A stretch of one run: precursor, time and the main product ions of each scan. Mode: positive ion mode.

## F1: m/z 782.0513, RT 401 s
184.073|100
185.076|4
598.481|8
754.611|3
758.575|9
759.570|19
760.574|30
761.574|18
762.581|5
773.569|5
782.050|6

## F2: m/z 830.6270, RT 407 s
184.073|12
647.497|5
771.488|6
772.579|100
830.628|28

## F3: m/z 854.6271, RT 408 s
184.073|14
795.608|5
796.586|100
854.628|24

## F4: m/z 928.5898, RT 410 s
184.072|11
734.567|100
760.592|3
928.598|27

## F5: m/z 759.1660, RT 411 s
184.074|100
185.076|8

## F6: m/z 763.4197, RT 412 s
184.074|100
185.077|34
186.078|22

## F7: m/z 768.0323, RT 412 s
184.074|100
185.076|5
627.529|4
757.619|6
758.568|58
760.584|61
761.584|5

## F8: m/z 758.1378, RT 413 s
184.073|100

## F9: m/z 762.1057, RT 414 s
125.000|5
184.073|100
185.076|23
759.140|3

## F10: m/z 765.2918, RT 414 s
86.095|3
86.101|3
125.002|11
126.000|5
184.072|100
185.074|61
186.077|46
187.081|23
580.532|8
623.529|19
624.508|4
624.529|29
745.594|27
760.589|18
761.597|27

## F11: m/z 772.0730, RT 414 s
125.001|4
184.073|100
185.077|14
186.076|3
577.515|3
599.498|8
600.512|6
723.489|11
724.495|8
760.579|62
761.583|55
772.071|15

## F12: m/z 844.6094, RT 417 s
184.073|23
786.596|100
834.595|7
835.601|11
836.601|10
837.606|4
844.619|80

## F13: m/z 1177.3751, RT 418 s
184.073|10
734.561|4
748.579|3
758.566|5
760.582|100
761.585|18
762.587|4
782.566|15
783.572|11
784.578|10
786.595|8
787.601|3
810.596|28
811.597|8
832.573|5
833.579|5
834.594|44
1177.364|22

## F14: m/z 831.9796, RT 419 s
184.073|41
185.077|3
786.596|4
810.594|100
811.598|88
812.603|14

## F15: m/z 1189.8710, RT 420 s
184.073|24
599.529|4
747.578|5
749.513|6
749.607|4
758.567|5
760.583|61
761.587|21
770.591|9
771.598|16
772.599|6
772.620|8
782.564|37
783.563|14
783.604|4
784.587|7
786.596|97
787.599|64
788.613|7
789.595|8
798.616|10
799.615|7
806.593|6
808.571|38
808.617|9
809.557|10
809.578|14
809.611|8
810.598|100
811.599|42
812.606|4
832.583|50
833.557|6
833.587|14
834.595|9
1189.878|76

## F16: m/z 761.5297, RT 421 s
125.000|3
184.073|100
185.076|28
759.134|7

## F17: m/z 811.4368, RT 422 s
125.000|4
184.073|100
185.077|24
808.988|8

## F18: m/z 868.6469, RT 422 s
184.073|10
810.598|100
868.650|16

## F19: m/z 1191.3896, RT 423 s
184.074|6
786.598|100
787.604|10
808.581|7
809.584|5
810.600|51
811.598|4
1191.383|6

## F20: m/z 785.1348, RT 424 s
125.000|4
184.073|100
185.077|5
760.582|8
761.582|7
782.560|9
783.567|8

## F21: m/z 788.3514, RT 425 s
125.000|4
184.073|100
185.076|23
186.077|6

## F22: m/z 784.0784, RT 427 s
184.073|100
185.076|5
761.584|6
762.590|6
763.584|4

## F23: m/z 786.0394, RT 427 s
184.073|100
784.069|3

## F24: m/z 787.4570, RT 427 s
125.000|6
184.073|100
185.076|34
785.075|11

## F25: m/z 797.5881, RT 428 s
184.074|100
185.076|7
625.512|4
749.506|6
786.595|41
787.598|6
788.601|8
789.605|6
790.607|3

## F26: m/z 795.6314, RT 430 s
184.074|36
185.077|3
654.552|6
786.600|100
787.603|83

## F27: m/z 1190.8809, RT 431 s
184.073|10
749.491|3
760.581|6
761.583|3
774.599|21
775.605|11
786.595|100
787.601|44
808.576|54
809.579|26
809.657|4
810.596|14
1190.885|50

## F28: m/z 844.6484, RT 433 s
184.074|11
786.599|100
844.648|20

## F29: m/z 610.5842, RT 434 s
59.063|18
264.271|2
312.258|1
312.276|1
313.270|1
337.269|1
338.278|2
339.289|1
355.056|1
355.072|1
534.521|7
575.487|11
592.576|1
593.497|2
608.632|2
610.584|100

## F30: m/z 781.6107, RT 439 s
184.072|4
598.551|12
640.569|4
722.542|20
758.574|1
759.584|1
759.631|4
764.492|1
781.613|100

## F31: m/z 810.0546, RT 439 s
184.073|100
626.510|5
750.509|6
785.648|4
786.597|4
787.600|7
788.599|8
789.615|3

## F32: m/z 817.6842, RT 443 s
184.073|59
186.077|3
465.342|8
758.520|8
759.571|12
759.634|100

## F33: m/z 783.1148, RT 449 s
184.073|100
236.238|13
264.270|5
584.565|5
599.501|3
599.551|4
602.582|17
620.593|5
641.579|12
723.555|6
758.558|5
759.541|5
759.634|5
760.583|38
762.596|40
762.676|4
763.593|6
763.610|8
764.640|33

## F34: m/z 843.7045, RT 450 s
184.074|14
785.646|100
843.695|19

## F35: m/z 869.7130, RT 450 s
184.073|15
811.663|100
869.715|11

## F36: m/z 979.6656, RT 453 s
184.074|13
785.651|100
979.678|25

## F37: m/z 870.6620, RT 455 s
184.073|11
812.616|100
870.654|27

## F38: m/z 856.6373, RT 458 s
184.073|11
796.638|1
797.619|1
798.629|10
856.637|100

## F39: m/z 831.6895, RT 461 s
184.074|26
773.648|40
831.693|100

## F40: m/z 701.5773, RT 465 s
59.063|100
184.072|36

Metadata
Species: Homo sapiens
Time: 3 months
Method: positive mode
Clinical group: stopped therapy within 6 months due to arthralgia
Treatment: aromatase inhibitor therapy
Material: serum
Study: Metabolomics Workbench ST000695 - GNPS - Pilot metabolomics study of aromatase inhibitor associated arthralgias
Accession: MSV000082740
